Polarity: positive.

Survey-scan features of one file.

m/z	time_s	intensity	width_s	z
111.984	247	9.9e0	5	-
151.040	248	4.7e1	3	-
158.008	249	9.1e0	4	-
588.158	249	2.1e1	6	-
1183.217	250	4.9e1	4	-
773.205	250	4.0e1	4	-
1130.322	250	3.2e1	2	-
665.076	250	2.7e1	3	-
603.112	250	2.5e1	3	-
592.117	250	4.8e1	3	-
1183.240	250	3.6e1	4	-
618.572	250	1.4e1	4	-
463.230	251	8.1e0	4	-
181.054	251	4.7e1	3	-
159.103	252	5.1e1	3	-
114.972	252	1.3e1	7	-
613.162	252	1.0e1	6	-
111.979	252	9.1e0	4	-
666.100	252	8.1e0	4	-
564.150	253	9.1e0	3	-
603.119	253	1.9e1	3	-
115.965	254	1.0e1	7	-
348.073	254	7.1e0	5	-
111.987	254	1.9e1	5	-
655.186	254	1.9e1	4	-
126.963	255	8.1e0	4	-
113.968	255	5.2e1	8	-
581.149	255	1.5e1	3	-
332.121	256	1.7e1	3	-
617.157	257	5.7e1	3	-
633.126	257	3.6e1	4	-
111.018	257	2.5e1	4	-
600.905	257	9.2e0	3	-
529.057	258	2.5e1	3	-
340.078	258	8.1e0	5	-
156.969	258	7.9e0	2	-
112.015	259	1.6e1	10	-
279.179	259	3.1e1	3	-
577.162	259	2.4e1	3	-
593.173	259	2.0e1	4	-
482.231	260	4.0e1	3	-
611.172	260	3.7e1	6	-
815.240	261	3.3e1	3	-
169.976	261	1.5e1	4	-
128.951	261	3.6e1	4	-
111.984	261	2.3e1	17	-
186.958	262	2.3e1	8	-
128.955	262	4.3e1	39	-
102.093	263	2.5e1	12	-
105.036	263	3.7e1	3	-
337.060	263	2.4e1	4	-
338.082	263	8.1e0	4	-
112.957	263	8.1e0	5	-
786.205	265	2.5e1	4	-
840.132	265	5.9e1	5	-
679.115	265	5.4e1	4	-
801.209	265	4.6e1	4	-
802.193	265	2.9e1	4	1
629.178	265	2.1e1	3	-
115.968	266	1.2e1	15	-
185.981	268	7.1e0	5	-
611.169	268	3.3e1	9	-
110.021	268	1.6e1	5	-
169.981	268	1.1e1	5	-
579.184	269	5.4e1	4	-
100.508	269	1.5e1	10	-
737.076	269	2.3e1	5	3
158.000	269	1.4e1	7	-
771.224	270	2.3e1	3	-
597.164	270	1.4e1	3	-
801.220	271	3.8e1	3	-
102.094	271	2.4e1	7	-
155.004	271	2.0e1	9	-
112.021	271	1.7e1	7	-
565.164	271	5.5e1	3	-
594.169	271	1.8e1	5	-
173.130	271	1.2e1	3	-
111.520	271	7.8e0	3	-
145.925	271	7.5e0	3	-
682.150	272	4.6e1	4	-
130.007	272	7.1e0	6	-
332.222	272	3.3e1	3	-
593.154	274	3.1e1	14	-
186.959	274	3.1e1	5	-
102.091	274	2.3e1	3	-
787.215	276	5.9e1	3	1
577.149	276	2.4e1	4	-
112.016	276	2.3e1	14	-
115.965	276	1.6e1	7	-
158.008	276	1.2e1	3	-
461.769	277	1.7e1	3	-
481.237	277	1.7e1	3	-
582.154	278	3.5e1	5	-
612.167	278	1.0e1	4	-
159.964	278	1.0e1	4	-
233.080	278	3.7e1	3	-
102.095	278	2.1e1	6	-
578.165	279	1.5e1	3	-
526.102	279	1.2e1	3	-
758.205	280	5.4e1	4	-
137.062	280	3.3e1	4	-
559.166	280	2.5e1	4	-
175.081	280	9.8e0	4	-
609.179	280	3.2e1	5	-
788.223	281	5.7e1	3	-
344.258	281	1.5e1	2	-
165.059	281	4.8e1	2	-
154.998	281	2.0e1	4	-
561.174	282	9.1e0	3	-
535.147	282	8.1e0	5	-
597.205	282	1.3e1	4	-
110.015	282	1.2e1	4	-
754.279	283	1.9e1	3	-
596.179	284	3.1e1	8	-
448.106	284	5.0e1	2	-
287.062	285	5.2e1	3	-
111.020	285	3.9e1	46	-
625.190	285	2.3e1	3	-
102.092	285	2.2e1	6	-
130.969	286	5.4e1	49	-
102.097	286	1.8e1	3	-
209.077	286	1.0e1	4	-
111.985	287	1.8e1	7	-
182.975	287	1.4e1	3	-
130.010	288	8.1e0	7	-
186.956	288	3.1e1	6	-
142.963	289	1.0e1	4	-
143.959	289	8.1e0	4	-
758.367	290	2.6e1	3	-
375.013	290	4.9e1	3	-
114.975	290	1.0e1	5	-
201.010	290	9.1e0	3	-
448.089	290	8.5e0	4	-
678.099	291	3.5e1	4	-
856.167	291	3.3e1	3	-
816.187	291	1.2e1	5	-
854.637	291	8.1e0	3	-
833.222	291	2.7e1	3	-
679.098	291	2.7e1	4	-
1624.363	291	2.1e1	3	-
799.171	291	1.8e1	4	-
944.126	291	1.4e1	3	-
334.988	291	1.3e1	3	-
817.224	291	1.2e1	4	-
1225.230	291	8.1e0	3	-
1625.347	292	2.9e1	3	-
812.694	292	2.0e1	3	2
828.167	292	1.9e1	4	-
783.168	292	1.9e1	4	-
182.987	292	1.8e1	5	-
778.393	292	1.2e1	4	-
808.157	292	1.0e1	4	-
793.208	292	4.8e1	4	-
798.180	292	3.3e1	5	-
809.170	292	2.8e1	3	-
102.091	292	1.6e1	3	-
159.967	292	9.1e0	3	-
1594.362	293	3.6e1	3	-
1542.418	293	2.8e1	2	-
773.545	293	2.6e1	4	-
1596.358	293	2.1e1	3	-
914.115	293	1.7e1	5	-
770.208	293	4.5e1	4	-
413.071	293	4.5e1	5	-
798.661	293	2.1e1	4	-
414.070	294	2.5e1	4	-
143.965	295	8.1e0	5	-
115.964	295	1.5e1	18	-
596.290	296	1.2e1	3	-
100.509	296	1.2e1	6	-
671.224	296	7.1e0	4	-
154.998	297	2.2e1	5	-
516.164	297	5.4e1	4	-
355.119	298	3.0e1	5	-
401.156	298	2.0e1	8	-
182.989	298	1.2e1	4	-
169.979	299	1.0e1	4	-
393.221	299	7.1e0	6	-
671.188	299	4.7e1	5	-
594.269	299	1.5e1	2	-
114.970	299	1.2e1	6	-
128.957	300	5.0e1	4	-
186.960	300	3.4e1	6	-
273.172	300	1.0e1	3	-
189.093	301	2.7e1	4	-
672.209	301	1.9e1	3	-
102.093	301	1.9e1	14	-
128.954	301	5.1e1	18	-
510.239	301	3.4e1	2	-
741.208	301	2.1e1	4	-
156.963	301	1.3e1	8	-
112.960	301	1.1e1	2	-
569.318	302	4.8e1	3	-
493.141	302	3.5e1	3	-
701.181	302	3.1e1	4	-
115.969	303	1.9e1	11	-
102.095	303	2.6e1	11	-
655.196	304	3.1e1	4	-
155.003	304	1.7e1	5	-
111.983	304	1.6e1	6	-
111.020	304	5.0e1	27	-
509.137	305	2.2e1	4	-
594.277	305	2.2e1	6	-
139.020	305	9.1e0	3	-
100.509	306	1.1e1	5	-
158.004	306	2.1e1	6	-
114.969	307	1.4e1	4	-
236.936	307	8.1e0	4	-
201.021	307	8.1e0	4	-
788.227	308	2.8e1	4	-
112.016	308	1.9e1	4	-
169.976	309	1.6e1	4	-
154.996	309	1.9e1	8	-
128.955	311	5.2e1	9	-
655.185	311	2.3e1	5	-
147.058	311	8.1e0	4	-
208.942	311	7.1e0	5	-
117.964	312	7.1e0	5	-
186.961	313	3.6e1	11	-
191.143	313	1.6e1	3	-
114.971	313	1.2e1	5	-
142.962	313	1.0e1	2	-
201.008	313	7.1e0	4	-
117.938	314	8.1e0	5	-
743.268	314	1.5e1	3	-
112.962	314	1.1e1	7	-
182.982	315	1.2e1	4	-
171.994	316	1.6e1	5	-
143.965	317	1.0e1	7	-
128.952	317	4.7e1	5	-
633.081	317	2.6e1	4	-
593.062	317	2.3e1	4	-
1533.331	317	2.1e1	3	-
330.082	318	2.3e1	3	-
757.210	318	5.8e1	4	-
139.025	318	1.0e1	6	-
861.169	318	1.0e1	6	-
426.030	318	8.1e0	5	-
758.197	319	2.2e1	2	-
1500.296	319	1.6e1	3	-
829.191	319	5.4e1	3	-
594.058	319	1.2e1	6	-
351.061	320	1.0e1	4	-
111.018	321	4.2e1	5	-
846.229	321	4.1e1	3	-
993.305	321	1.2e1	4	-
195.140	321	4.1e1	3	-
186.957	321	3.5e1	6	-
159.973	321	1.0e1	4	-
835.244	323	2.1e1	4	-
102.092	323	2.2e1	8	-
139.025	323	1.1e1	3	-
149.955	323	8.6e0	7	-
520.238	324	2.1e1	9	-
185.113	324	1.6e1	3	-
117.938	324	1.3e1	4	-
158.008	325	9.1e0	4	-
111.984	326	2.3e1	9	-
100.511	326	1.3e1	17	-
143.964	326	1.1e1	7	-
112.020	327	2.3e1	6	-
154.999	328	2.0e1	6	-
659.198	328	3.3e1	4	-
236.943	328	8.3e0	7	-
102.094	329	1.8e1	7	-
182.985	330	1.3e1	8	-
741.210	330	1.7e1	3	-
169.977	331	1.1e1	7	-
332.084	331	1.0e1	4	-
516.162	332	3.8e1	3	-
714.209	332	3.4e1	3	-
711.201	332	1.9e1	3	-
756.263	332	7.3e0	3	-
145.933	333	1.5e1	8	-
112.955	333	1.2e1	4	-
114.974	333	1.7e1	7	-
139.966	333	9.5e0	3	-
433.248	334	3.0e1	3	-
667.247	334	1.1e1	4	-
185.980	334	8.1e0	9	-
271.198	335	2.5e1	4	-
159.968	335	1.0e1	6	-
128.956	336	4.6e1	5	-
111.020	337	5.8e1	18	-
143.962	337	9.1e0	5	-
599.313	339	3.9e1	3	-
169.982	339	1.3e1	4	-
115.968	340	1.8e1	6	-
130.009	340	7.1e0	3	-
154.994	340	2.5e1	4	-
113.018	340	7.1e0	3	-
177.053	341	1.1e1	4	-
567.176	341	5.9e1	2	-
128.953	341	5.6e1	31	-
117.939	341	1.5e1	3	-
112.017	344	3.0e1	33	-
155.001	344	2.1e1	5	-
143.959	345	1.2e1	3	-
213.152	346	5.5e1	2	-
171.990	346	1.0e1	5	-
186.958	347	4.0e1	6	-
130.970	347	5.8e1	7	-
110.020	347	1.6e1	6	-
331.082	348	4.2e1	3	-
158.002	348	1.2e1	7	-
186.963	350	3.3e1	5	-
159.971	350	1.4e1	11	-
111.521	351	9.1e0	9	-
165.023	351	1.3e1	4	-
388.155	351	8.1e0	4	-
111.983	352	1.6e1	6	-
100.509	353	1.6e1	20	-
775.216	353	1.9e1	4	-
1123.540	353	1.2e1	4	-
171.147	353	9.5e0	4	-
237.960	354	4.6e1	4	-
139.040	354	3.6e1	3	-
241.891	354	7.1e0	4	-
527.164	355	2.4e1	4	-
112.016	355	2.3e1	5	-
689.215	355	2.3e1	3	-
102.092	356	2.5e1	17	-
659.210	356	8.1e0	6	-
311.132	356	1.9e1	4	-
358.150	357	3.6e1	3	-
111.985	357	2.4e1	13	-
182.986	357	2.0e1	4	-
137.980	357	7.1e0	3	-
169.974	358	1.3e1	4	-
142.964	358	7.1e0	4	-
158.008	358	1.2e1	4	-
1428.989	358	1.1e1	3	-
128.953	359	5.3e1	8	-
139.983	359	1.4e1	4	-
687.217	359	1.3e1	5	-
1209.652	359	1.2e1	2	-
201.014	359	1.4e1	6	-
145.931	360	1.2e1	3	-
130.014	361	8.1e0	4	-
100.512	362	1.3e1	3	-
114.973	363	1.0e1	7	-
186.959	363	4.4e1	5	-
154.999	364	2.7e1	7	-
776.206	364	1.7e1	4	-
139.028	364	8.0e0	5	-
527.158	366	2.8e1	4	-
671.198	366	2.4e1	4	-
130.008	366	1.1e1	7	-
201.012	366	1.5e1	4	-
509.153	366	8.8e0	4	-
112.519	367	8.1e0	7	-
690.217	368	4.2e1	6	1
169.979	368	1.7e1	12	-
100.507	368	1.4e1	6	-
112.017	369	2.4e1	10	-
669.185	369	1.0e1	3	-
111.520	369	1.0e1	9	-
117.930	369	8.1e0	9	-
139.992	369	1.3e1	7	-
139.968	369	7.6e0	5	-
186.961	370	4.3e1	18	-
182.989	370	1.6e1	3	-
112.020	371	3.2e1	6	-
154.996	371	2.1e1	5	-
159.969	371	1.4e1	4	-
478.157	372	1.3e1	3	-
112.958	373	1.8e1	10	-
143.956	373	8.7e0	3	-
149.963	373	8.1e0	3	-
145.932	375	1.9e1	3	-
102.012	375	7.7e0	4	-
155.001	376	2.0e1	4	-
316.165	376	1.5e1	4	-
159.965	376	1.4e1	7	-
102.092	376	2.1e1	11	-
287.062	377	5.7e1	3	-
114.975	377	1.5e1	5	-
117.939	378	1.0e1	5	-
113.016	378	8.1e0	4	-
613.150	379	1.7e1	3	-
114.970	380	1.3e1	5	-
143.962	381	1.0e1	4	-
139.995	381	8.6e0	3	-
669.184	381	5.4e1	3	-
115.967	381	2.3e1	17	-
130.017	382	1.0e1	3	-
177.058	384	2.1e1	4	-
143.957	384	1.3e1	3	-
113.014	384	9.2e0	3	-
102.014	384	8.1e0	4	-
778.229	385	3.0e1	3	-
255.213	385	2.8e1	3	-
171.998	385	1.2e1	2	-
111.520	385	9.1e0	9	-
282.230	385	8.1e0	3	-
112.017	386	2.8e1	16	-
102.093	388	1.9e1	10	-
145.929	388	1.2e1	3	-
156.967	388	1.1e1	5	-
166.092	388	1.3e1	4	-
